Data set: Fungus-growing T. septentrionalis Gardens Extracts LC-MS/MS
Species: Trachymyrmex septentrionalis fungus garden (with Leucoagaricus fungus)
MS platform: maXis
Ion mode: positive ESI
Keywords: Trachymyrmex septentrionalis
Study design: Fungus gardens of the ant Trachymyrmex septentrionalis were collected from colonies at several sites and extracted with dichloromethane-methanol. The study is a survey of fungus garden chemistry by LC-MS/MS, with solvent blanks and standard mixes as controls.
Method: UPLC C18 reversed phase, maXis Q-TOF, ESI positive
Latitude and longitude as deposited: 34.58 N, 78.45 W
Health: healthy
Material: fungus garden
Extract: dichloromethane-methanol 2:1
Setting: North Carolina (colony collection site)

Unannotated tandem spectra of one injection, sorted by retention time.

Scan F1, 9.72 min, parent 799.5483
213.0554 105
214.0578 69
229.0820 103
230.0881 56
705.5232 999
706.5269 419
707.5322 127
708.5263 47
796.5294 43
799.5593 50

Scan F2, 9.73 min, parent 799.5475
213.0509 86
229.0817 132
705.5219 999
706.4191 43
706.5261 465
707.5368 105
708.5341 57
796.5468 50
797.5376 41

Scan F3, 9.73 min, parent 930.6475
157.1236 21
159.1145 28
162.9162 26
179.1456 22
215.1641 19
229.1441 22
245.1905 27
264.1997 25
277.0227 19
332.1594 23
391.1854 39
433.3045 19
465.3413 26
546.4188 33
562.3226 35
563.3774 30
571.3730 23
674.4195 36
675.4985 27
685.5025 30
795.5756 23
869.6298 93
870.6420 53
871.6229 23
914.1729 33
927.0776 21
928.6210 22
930.6525 999

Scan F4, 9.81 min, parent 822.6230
109.1073 372
123.1186 419
171.1153 242
175.0798 216
175.1513 309
185.0965 213
195.0984 250
205.0836 198
207.0988 190
233.0843 413
235.0393 345
251.0945 333
254.0557 209
273.1193 303
305.1432 260
712.4890 357
713.4901 507
727.4981 251
728.5075 290
730.4993 642
731.5089 210
745.5184 999
746.5142 697
759.5291 382
760.5475 260
761.6102 192
820.5606 234
821.0538 388

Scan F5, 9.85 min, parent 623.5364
115.0876 78
393.9713 42
475.9991 47
477.9920 52
540.0071 159
558.0150 71
622.0300 999

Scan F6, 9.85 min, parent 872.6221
217.1070 24
222.8740 24
290.1552 25
292.0885 27
301.1255 18
307.1177 23
335.1496 24
360.1494 35
362.1653 101
378.2265 18
380.1601 26
381.1744 35
402.2707 20
436.2456 28
552.2930 20
629.2292 22
630.5157 23
653.1583 19
700.4856 58
725.5305 21
758.4921 18
760.5088 33
811.5788 34
812.6158 87
813.6097 52
868.5290 22
870.6010 194
872.6212 999

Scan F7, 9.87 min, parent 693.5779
115.0882 851
116.0821 245
125.0762 136
135.1222 164
164.1523 138
173.0912 138
279.2391 140
311.3130 150
334.3236 146
365.3184 160
375.2978 135
376.2907 130
386.3142 170
393.3050 207
394.3150 229
395.2732 127
411.2566 224
411.3264 596
412.3168 317
429.3330 325
430.3340 135
575.4872 155
576.4681 219
690.5456 999
691.3892 313
691.4745 167
691.5623 312
693.5699 732

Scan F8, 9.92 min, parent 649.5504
115.0872 999
115.1133 40
133.0983 68
141.0685 77
340.2530 51
349.2864 224
350.2835 45
351.2976 61
352.2967 75
357.2766 123
367.2978 141
369.3137 71
385.3084 256
386.3090 51
646.5188 311
647.5333 79

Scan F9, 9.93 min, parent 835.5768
157.0977 48
161.1320 70
178.1230 70
217.1144 60
219.1063 56
228.0751 44
264.1891 82
350.3008 48
352.2061 51
359.2513 44
404.2930 47
504.1891 45
551.4548 48
571.3632 51
604.3038 51
664.5231 56
667.5496 58
668.5701 75
669.5727 45
671.5322 87
689.5446 50
690.5407 67
698.5314 45
818.6924 45
832.0521 57
832.5183 60
833.3823 52
835.5760 999

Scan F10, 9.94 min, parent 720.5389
191.1474 88
193.0872 82
232.1171 76
260.1256 211
262.1364 78
278.1457 77
280.1555 132
288.1232 82
325.1527 142
354.6727 90
372.2614 71
391.3060 95
411.3236 114
417.2425 109
420.3388 113
436.2675 137
437.2715 111
452.2967 131
496.2354 86
496.2868 96
507.1729 73
548.3907 115
564.3212 71
608.4118 443
609.4267 237
685.5001 275
686.5178 91
720.5353 999

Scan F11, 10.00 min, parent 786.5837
124.0474 13
138.0621 17
184.0762 15
218.0578 16
225.1533 13
252.9934 13
261.0932 14
273.1307 13
279.0852 15
279.1176 19
371.2634 13
394.1908 13
427.2013 16
444.1858 12
488.2635 16
562.3242 13
588.3828 20
654.3582 13
671.5528 15
672.4361 23
673.4484 21
674.4622 106
675.4732 28
782.5379 23
782.6069 13
784.5718 115
785.0470 15
786.5861 999

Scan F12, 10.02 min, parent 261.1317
177.1257 78
181.9928 79
238.8773 53
261.1284 999

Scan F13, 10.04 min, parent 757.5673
107.0919 27
123.1170 21
139.1145 20
144.1428 19
197.0822 44
231.1219 18
241.1564 18
307.2072 27
431.2431 44
432.2376 48
472.3213 18
515.3779 92
515.4305 18
516.3759 25
544.3801 17
561.3910 21
593.4155 18
645.4445 121
646.4409 39
691.5171 20
691.5568 19
692.5366 23
723.5743 20
738.5380 33
740.5496 24
754.8318 18
755.5551 26
757.5677 999

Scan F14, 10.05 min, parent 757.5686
107.9739 36
135.1152 43
160.1024 34
163.1433 36
187.0124 35
197.0825 102
202.1350 35
204.1782 37
224.0183 33
228.1824 34
269.1738 33
271.1088 48
319.1303 42
319.1716 33
399.1983 32
432.2378 55
515.3822 52
516.3666 62
645.4420 128
646.4411 77
691.5025 36
691.5416 34
697.5534 38
722.6271 33
738.5455 44
755.5042 47
755.5709 38
757.5680 999

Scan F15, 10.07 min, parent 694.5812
115.0863 342
137.0693 82
141.0671 58
159.0825 54
173.0895 63
174.0718 53
375.3028 122
376.2884 52
393.3092 65
394.2846 114
397.3401 58
411.3263 243
412.3191 66
429.3336 126
438.3213 48
467.2621 69
467.3094 49
579.3937 145
580.3920 140
581.3961 49
655.4943 52
675.5646 81
690.5342 54
691.3928 100
691.5090 999
692.3877 80
692.5130 597
694.5755 123

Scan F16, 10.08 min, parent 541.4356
122.0948 140
137.1327 242
148.1011 206
168.9939 95
171.0647 172
181.0841 174
235.0294 125
247.1125 81
248.2234 79
261.1200 549
262.1429 87
263.0333 115
263.1457 144
304.9751 97
316.2604 112
383.0947 98
401.2809 929
402.2837 327
421.1913 95
433.4247 136
470.3954 161
499.4484 112
510.4402 98
525.4677 148
538.4568 178
539.3194 95
539.4456 259
541.4367 999

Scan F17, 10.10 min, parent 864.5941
124.0809 51
155.0900 34
157.1216 41
162.1022 51
189.1247 31
233.1823 31
273.3262 33
348.1430 36
430.2879 31
528.3549 38
529.3643 32
587.1663 52
589.5754 44
648.3388 32
685.4880 35
785.5420 38
806.1439 36
823.0208 33
856.0623 36
860.5416 80
860.6098 35
861.5309 85
861.5945 69
862.1074 33
862.4589 52
862.5272 62
862.5730 72
864.5977 999

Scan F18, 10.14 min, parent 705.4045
115.0890 49
137.0694 107
149.0643 34
191.1385 26
215.0455 29
224.1413 27
241.0447 30
271.2578 27
279.1988 51
286.1434 82
299.1943 26
304.1621 43
322.1657 83
323.1760 43
333.1256 29
350.1636 43
369.2639 26
410.2231 27
434.2910 34
462.2798 35
665.5508 28
669.5294 29
688.5388 27
701.5402 29
702.5366 76
703.5013 41
703.5559 199
705.4037 999

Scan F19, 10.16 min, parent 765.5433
112.1180 29
156.9888 21
182.0434 18
190.1113 22
215.0359 17
266.1420 20
313.1948 16
325.2837 17
328.2355 33
351.3025 20
403.1168 16
446.2484 22
448.3771 19
452.0910 21
483.3391 19
545.3549 25
649.5684 22
687.5679 16
697.4995 19
697.5469 29
705.4216 20
721.4493 15
726.2170 21
763.0095 16
763.5186 26
763.5588 19
763.6484 22
765.5420 999

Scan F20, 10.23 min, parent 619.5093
101.0756 152
116.0702 80
116.0893 103
137.0705 238
211.0831 92
269.9381 125
331.9601 155
333.2833 92
338.2092 85
349.2885 87
350.2618 93
385.2464 85
393.9803 215
413.9748 121
415.9716 165
455.9909 202
457.9861 124
475.9937 199
477.9980 350
505.3704 185
505.4288 99
506.4422 85
540.0048 999
541.0132 193
558.0270 188
616.4438 88
617.4756 232
617.5236 162

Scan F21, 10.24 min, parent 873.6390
170.9706 39
181.0546 44
188.1416 37
190.0986 27
191.1364 37
193.1358 23
235.9917 25
255.0821 24
266.9123 22
271.1756 27
303.0806 22
308.2684 23
344.9394 42
349.1509 33
450.4370 23
577.4606 31
600.5519 24
667.5380 23
685.5209 25
738.5320 26
773.5352 29
796.5826 29
804.6073 23
805.7623 26
829.4158 23
869.5347 25
869.7372 29
873.6428 999

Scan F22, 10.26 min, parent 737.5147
115.0842 54
163.0270 58
217.1032 129
271.1752 88
296.2449 49
313.0141 63
368.3427 58
396.1889 61
406.2981 58
412.7885 66
441.2012 58
458.2651 51
474.4072 49
481.2701 50
523.4659 61
555.3592 52
669.5068 100
671.5275 51
689.4595 62
694.5135 55
697.4570 50
706.4858 58
734.4255 56
734.5391 59
734.7701 53
735.4816 113
735.5940 53
737.5104 999

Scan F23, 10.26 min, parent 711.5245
105.0703 61
115.0901 84
137.0702 172
177.0339 72
177.0637 147
187.0351 69
191.0257 106
207.0765 76
217.0571 72
225.1135 71
301.2141 66
308.2123 57
327.2320 139
407.2137 81
423.3278 53
429.1224 57
429.2748 235
453.2289 85
455.2001 53
499.3102 108
641.4783 60
707.7603 78
708.4180 97
709.4301 83
709.4944 169
709.5298 141
709.5771 93
711.5281 999

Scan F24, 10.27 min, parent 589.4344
115.9692 62
134.0617 112
145.1014 79
178.1339 80
249.1135 61
253.0667 101
281.2885 58
283.1450 47
301.1880 81
309.1160 128
310.1277 49
390.2115 75
405.3640 76
449.2789 377
450.2729 58
467.3031 104
524.3727 49
532.4767 162
542.4806 68
549.3982 61
558.0179 92
559.5408 56
572.5036 71
586.5483 160
587.3962 149
587.4469 74
587.5522 301
589.4381 999

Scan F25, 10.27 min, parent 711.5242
101.0681 123
110.0737 96
116.0761 106
137.0683 84
149.0928 81
158.1303 78
177.0668 135
187.0457 137
201.0665 93
217.0598 87
278.1237 81
312.3085 71
317.2072 77
341.2462 73
407.2261 83
429.2656 177
453.2236 110
464.0459 100
482.3371 79
499.3097 209
575.4514 92
655.5046 80
655.5476 84
693.5327 84
708.5989 125
709.5621 244
709.6322 97
711.5310 999

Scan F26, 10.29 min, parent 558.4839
133.1002 45
135.1171 53
140.0479 55
167.9981 64
205.0316 61
213.2383 41
238.8858 49
258.2262 33
273.2656 41
277.0415 32
282.2797 99
302.2544 82
303.2192 19
330.2715 46
334.1191 44
367.3151 31
391.3745 38
475.4976 34
487.4669 42
515.3183 34
516.0123 66
556.1701 35
556.4161 29
556.4787 38
556.5391 27
556.5819 39
558.4874 999

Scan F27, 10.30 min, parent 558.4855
110.0972 100
115.9607 87
167.0846 88
183.1211 56
209.0176 67
255.0112 64
262.1203 49
272.2291 65
279.2652 35
280.2327 87
280.2671 209
302.2434 140
303.2705 38
304.6696 32
333.1580 57
412.2680 73
415.3032 52
492.4128 33
497.4207 55
517.9403 52
537.5195 52
555.3561 59
555.4482 55
555.5596 62
556.4635 37
556.5551 38
558.4868 999

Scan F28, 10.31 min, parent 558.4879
108.0938 149
117.9593 69
158.9848 115
168.0003 99
196.9935 107
241.2006 98
275.1462 75
282.2501 79
319.1060 71
330.2762 91
330.9832 57
377.1580 118
391.0209 76
474.9984 76
491.3992 99
492.4192 76
555.4485 144
555.4795 115
556.4609 95
558.4894 999

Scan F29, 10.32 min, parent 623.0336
115.0890 973
116.0723 119
133.0987 143
137.1344 95
159.0758 95
237.2226 265
323.2759 95
324.2627 69
333.2935 170
341.2880 142
351.3036 766
352.2944 391
353.3019 84
367.3077 92
369.3129 999
370.3086 117
371.3364 146
387.3225 253
456.0081 75
475.9987 70
477.9874 147
540.0037 378
541.0118 72
558.0189 73
607.5361 111
619.5009 159
620.3532 73
623.0313 911

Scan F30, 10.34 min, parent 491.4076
167.9933 84
171.0562 104
278.8684 77
289.7911 54
322.2772 98
359.2269 35
411.8039 39
444.4233 65
486.7108 29
491.4015 999

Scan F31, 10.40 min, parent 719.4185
109.0743 57
123.1168 45
125.1312 57
137.0685 161
181.0845 52
215.0867 44
249.1617 47
264.1111 45
363.0112 52
429.2660 49
452.0226 47
452.3094 45
551.3226 101
590.4877 50
601.4684 107
602.5202 45
607.3979 45
651.4836 52
663.4391 64
683.5013 65
685.5002 45
715.5558 55
716.1428 89
716.5566 135
716.8206 52
717.4674 46
717.5602 63
719.4162 999

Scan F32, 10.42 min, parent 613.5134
113.0743 146
115.0885 999
116.0722 136
133.0980 143
159.0750 204
173.0932 134
174.0764 127
189.0871 143
235.2070 203
239.2367 106
321.2619 153
322.2304 128
339.2826 131
343.2929 203
349.2828 282
350.2881 200
355.2953 107
358.2610 108
367.2986 159
368.2793 234
369.3175 112
385.3092 303
386.2945 159
403.3132 155
595.4954 167
611.3909 171
611.5291 164
613.5147 638

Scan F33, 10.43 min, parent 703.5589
115.0858 232
117.0887 80
124.0852 89
137.0670 513
138.0747 113
159.0779 77
174.0719 86
185.1358 73
215.0398 65
240.1315 68
263.1631 78
351.1631 69
372.2134 64
423.2776 96
495.2559 69
526.4357 88
551.3246 84
589.4796 201
590.5100 120
607.3724 100
685.5440 144
685.5864 80
686.5139 117
687.5439 131
699.4524 84
701.4193 89
701.5390 415
703.5566 999

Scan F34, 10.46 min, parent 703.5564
115.0891 114
116.0637 78
124.0881 62
137.0413 177
137.0696 444
159.0793 67
160.0769 71
241.0652 94
243.2182 58
266.1789 63
271.1033 60
275.2770 64
279.1361 60
348.3331 61
388.2714 66
405.2725 155
406.0028 73
406.2709 160
411.3685 163
423.2937 123
424.2838 96
575.4573 69
589.4789 202
590.4881 118
669.5140 68
701.5503 398
701.8660 60
703.5538 999

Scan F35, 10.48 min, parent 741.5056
133.1026 30
161.1317 31
165.1092 25
173.0894 25
173.1301 46
175.1505 34
184.1049 31
195.0003 47
203.0065 23
251.0353 22
279.2051 23
312.2666 26
318.2596 33
382.2160 24
559.5189 38
619.4049 46
679.3809 26
685.5013 49
686.7940 30
697.4351 34
698.4490 33
737.4883 24
737.5375 40
738.5764 40
738.6138 32
739.5144 33
739.5909 34
741.5031 999

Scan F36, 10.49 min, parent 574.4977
109.8533 576
111.0680 846
119.0846 686
123.1139 533
133.0961 694
144.0712 491
146.0964 999
147.1137 923
159.1148 686
161.1307 474
177.1724 897
189.1671 711
195.0890 474
199.1464 508
200.1383 593
217.1758 542
244.2185 542
284.2321 728
339.2063 703
352.3066 550
353.3086 652
377.0186 669
406.3555 643
507.4409 736
514.3752 491
557.3840 652
557.4841 576
572.5208 482

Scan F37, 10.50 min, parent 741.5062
117.9607 46
123.1191 60
129.0908 49
137.1327 51
176.0714 48
195.0057 111
197.0743 66
198.9746 44
199.0726 45
200.0226 51
234.1096 44
235.1041 97
364.3591 56
397.2445 48
398.3110 49
457.3650 55
584.3724 57
615.3954 48
657.4669 75
668.5948 48
673.5488 75
674.5347 48
683.4986 52
685.5295 57
737.5753 63
738.9999 60
739.5312 104
741.5062 999

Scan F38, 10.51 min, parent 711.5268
130.1004 55
137.0656 155
142.0922 44
159.0753 56
177.0617 134
180.0926 51
310.3219 51
341.2415 48
429.2787 126
439.1923 62
455.2810 45
495.2641 127
496.2766 84
499.3077 120
551.3340 84
552.3303 96
607.3909 87
607.4321 50
608.3956 122
663.4854 68
664.4570 159
686.8428 47
708.5263 59
708.6328 50
709.5023 59
709.5538 45
709.6002 97
711.5237 999

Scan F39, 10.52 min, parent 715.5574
115.0891 105
137.0708 447
167.9954 198
177.0645 102
178.1327 130
235.1060 173
273.1227 112
399.3656 100
429.2750 149
441.3524 100
481.2967 115
500.3314 103
601.4855 372
601.6514 124
602.4827 190
657.4896 130
671.4197 121
672.4241 115
672.7899 120
683.5005 102
697.5987 130
698.5516 132
699.5264 100
711.5399 184
712.5255 625
713.5330 173
713.9780 120
715.5557 999

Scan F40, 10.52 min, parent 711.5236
137.0638 117
150.1385 64
177.0728 100
235.1219 64
328.2373 89
357.2518 75
427.3820 69
429.2675 137
439.2096 85
457.3269 68
495.2682 181
496.2724 151
497.2803 87
499.3155 160
500.3247 87
551.3342 185
552.3229 162
597.4457 65
607.3822 134
608.3983 202
643.5286 73
663.4547 79
664.4692 81
687.1395 90
708.5356 91
709.5273 267
709.5966 134
711.5328 999

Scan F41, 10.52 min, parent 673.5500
115.0904 45
117.0836 48
117.9625 57
137.0694 612
140.0684 62
151.0874 68
235.0775 49
235.2047 45
259.2161 67
353.2697 57
369.3092 49
377.3154 59
378.3172 50
389.2748 123
418.3445 57
431.3288 52
559.4749 113
560.4694 55
604.4240 55
657.5377 50
658.5003 95
670.4449 75
670.5405 64
670.5997 55
671.4139 123
671.4389 123
671.5428 99
673.5465 999

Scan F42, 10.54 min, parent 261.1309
138.0758 100
152.9823 67
156.0813 84
162.9751 129
163.0961 107
174.1041 27
176.0932 116
202.1396 70
202.1946 88
205.0984 73
234.9182 80
245.2146 95
261.1290 999

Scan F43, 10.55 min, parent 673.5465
116.0721 69
133.0988 60
137.0701 292
350.2817 84
351.3146 61
369.3409 74
371.2387 69
373.2922 63
376.3019 60
387.3109 89
389.2758 111
395.3313 88
396.3373 64
440.3423 80
535.4788 71
561.4519 168
603.4772 61
616.5007 62
639.4488 59
656.5093 83
657.5255 78
658.5035 109
659.5493 76
669.5324 132
671.4115 273
671.5491 92
671.6025 102
673.5493 999

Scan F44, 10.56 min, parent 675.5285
137.0704 542
154.1012 101
207.0023 89
283.1855 92
337.2897 86
351.2973 131
375.3139 100
383.2752 114
383.3022 128
388.2915 106
389.3238 94
392.2940 89
407.2844 86
414.3377 101
536.4650 160
559.4711 205
560.4848 103
561.4324 100
578.4895 105
655.5361 198
656.5201 127
659.5204 125
672.4261 246
672.4766 86
672.5531 111
672.6458 91
673.5535 999
675.5314 820

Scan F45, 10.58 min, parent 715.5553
115.0962 86
123.1195 92
137.0695 637
138.0746 84
142.0486 190
158.9689 96
189.0183 104
203.0284 83
296.0314 108
327.2051 98
411.3040 90
481.3020 91
500.3055 97
546.4849 82
601.4873 206
602.4767 180
602.5406 95
603.4870 127
671.4134 197
672.4326 157
698.5519 200
698.6129 86
711.5970 86
712.5339 631
713.5225 149
713.9372 94
713.9771 186
715.5636 999

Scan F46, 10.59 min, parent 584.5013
109.1048 173
162.0929 139
175.0122 113
182.1172 91
229.0337 113
269.0427 91
276.1604 68
281.2942 94
282.2866 205
294.2735 86
311.3180 116
316.2624 89
319.2588 123
351.3000 78
393.8558 42
455.3860 79
460.2893 160
540.4481 86
541.4391 120
545.4557 61
550.5388 263
559.0165 95
581.3737 173
582.3547 102
582.4680 86
582.5106 115
582.5996 110
584.4949 999

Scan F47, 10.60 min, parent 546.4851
127.0452 67
161.1307 80
175.1429 76
180.1590 73
191.1820 71
208.0980 26
223.1404 53
244.1450 56
247.2273 79
252.2555 51
259.1533 66
263.2404 96
272.2006 85
282.2847 157
283.2737 64
380.2950 47
418.3693 58
431.4287 46
456.4386 46
499.3933 58
501.4161 52
502.4225 87
514.4949 41
528.4905 52
543.3477 41
543.5261 93
544.4048 64
546.4884 999

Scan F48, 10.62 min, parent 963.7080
156.0683 43
200.0731 28
219.9205 21
235.1174 32
307.2854 40
309.2764 85
310.2762 37
311.0459 29
314.1490 23
431.2306 40
462.2628 40
466.2214 35
496.3124 23
566.9750 27
689.4604 19
693.4193 19
748.9868 23
802.5851 35
824.4991 28
895.4766 26
937.1449 34
959.6938 28
960.6665 60
961.0861 26
961.6196 23
961.6982 19
962.1039 44
963.7081 999

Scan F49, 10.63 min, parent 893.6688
107.0863 37
152.1197 38
228.0443 24
240.0299 21
265.9212 28
295.1736 24
299.0691 26
299.1315 30
454.4308 31
495.2402 23
578.4885 37
617.5295 29
618.2328 22
654.4641 22
668.4873 26
691.6198 21
715.5146 70
726.5358 27
739.0927 28
758.9786 22
774.5842 24
777.5127 30
797.5374 22
814.5801 66
815.5807 22
847.5916 31
876.0251 22
893.6696 999

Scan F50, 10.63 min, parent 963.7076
214.1250 37
250.1585 60
300.0928 38
380.1276 38
539.8804 23
560.3201 30
626.5417 25
633.4557 19
673.4465 29
677.4654 57
682.4819 39
706.5412 69
730.5208 32
740.0203 23
748.5389 60
749.0078 73
749.5328 52
765.5277 36
827.7052 47
847.6240 31
947.7998 19
959.6514 57
960.2227 41
960.6754 83
961.6357 78
961.7408 23
963.7078 999

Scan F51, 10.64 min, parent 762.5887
115.0918 130
117.9579 113
197.0821 141
288.1298 122
331.1274 120
344.1847 100
390.2235 108
441.3291 107
454.3109 104
463.2890 99
495.3633 91
504.4187 134
505.4330 87
602.4940 88
604.4477 107
606.4585 134
622.0081 90
650.4603 486
651.4739 189
652.4643 94
661.9886 90
691.4772 106
695.5251 162
734.5052 97
759.6382 157
760.5064 90
760.6134 152
762.5922 999
